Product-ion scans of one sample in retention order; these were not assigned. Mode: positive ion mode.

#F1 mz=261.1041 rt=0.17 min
above 15% of base peak: 177.9458 / 214.0849 / 219.0492 / 224.0536 / 225.8625 / 236.9277.

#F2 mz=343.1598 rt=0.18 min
above 15% of base peak: 163.0732. below 15%: 105.0312 / 149.0771 / 164.0819 / 194.9240 / 242.0153 / 247.0825 / 265.0236 / 282.7442 / 283.0196 / 328.2220 / 340.1121 / 341.2672.

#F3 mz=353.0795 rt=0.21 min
above 15% of base peak: 353.0819. below 15%: 170.0317 / 190.9705 / 200.9750 / 216.9516 / 218.9774 / 228.9642 / 232.9243 / 234.9587 / 235.9641 / 238.9575 / 244.9820 / 247.9041 / 259.0074 / 265.9127 / 272.0642 / 317.9247 / 322.9957 / 330.9435 / 332.0164 / 343.0405 / 351.1701.

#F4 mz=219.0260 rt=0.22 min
above 15% of base peak: 219.0262. below 15%: 90.9727 / 98.9701 / 104.1050 / 140.9965 / 149.0037 / 152.9834 / 155.9989 / 168.0119 / 177.0107 / 177.0560 / 178.0177 / 186.0104 / 188.9776 / 190.0411 / 192.0461 / 195.0466 / 199.9967 / 200.0413 / 202.0503 / 202.1105 / 209.0486.

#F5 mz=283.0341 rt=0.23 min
above 15% of base peak: 162.0409 / 174.0485 / 183.0479 / 184.0536 / 192.0536 / 193.0597 / 200.0430 / 203.0384 / 238.0804. below 15%: 127.0366 / 148.0491 / 155.0100 / 161.0261 / 173.0252 / 191.0415 / 194.0563 / 195.0602 / 197.0387 / 201.0571 / 245.0551 / 265.0779 / 281.0659.

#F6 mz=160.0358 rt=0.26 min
above 15% of base peak: 116.0444 / 160.0354. below 15%: 113.0699 / 130.0361 / 133.0363 / 149.0332.

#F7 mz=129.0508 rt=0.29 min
above 15% of base peak: 84.0396 / 129.0500. below 15%: 85.0467 / 112.0848 / 117.0304 / 119.0158.

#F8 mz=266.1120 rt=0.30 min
above 15% of base peak: 116.0648 / 122.0678 / 200.0406 / 230.1027 / 248.1143. below 15%: 85.0228 / 119.0098 / 137.0159 / 138.0950 / 143.0038 / 149.0048 / 160.0360 / 176.9992 / 182.0764 / 183.0466 / 189.0573 / 194.0784 / 201.0599 / 214.0455 / 243.9865 / 249.1142 / 249.1599.

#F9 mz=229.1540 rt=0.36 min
above 15% of base peak: 229.1547. below 15%: 124.0374 / 129.0275 / 130.0493 / 142.0844 / 143.0996 / 149.0562 / 152.0296 / 157.0408 / 168.9959 / 175.9953 / 177.0332 / 178.0588 / 184.0581 / 185.0435 / 187.9632 / 194.0770 / 195.0391 / 205.0173 / 210.1694 / 212.0927 / 219.0218.

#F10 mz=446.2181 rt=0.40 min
above 15% of base peak: 86.0927 / 132.0995. below 15%: 133.1015 / 149.0598.

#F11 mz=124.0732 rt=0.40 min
above 15% of base peak: 124.0743. below 15%: 81.0526 / 106.0277 / 120.9991.

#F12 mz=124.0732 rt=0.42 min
above 15% of base peak: 124.0722. below 15%: 84.9506 / 95.0452 / 97.0586 / 98.0358 / 103.0473 / 121.8921.

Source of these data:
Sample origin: Homo sapiens
MS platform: maXis
Clinical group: healthy
Material: skin
Data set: DrugMetabolism
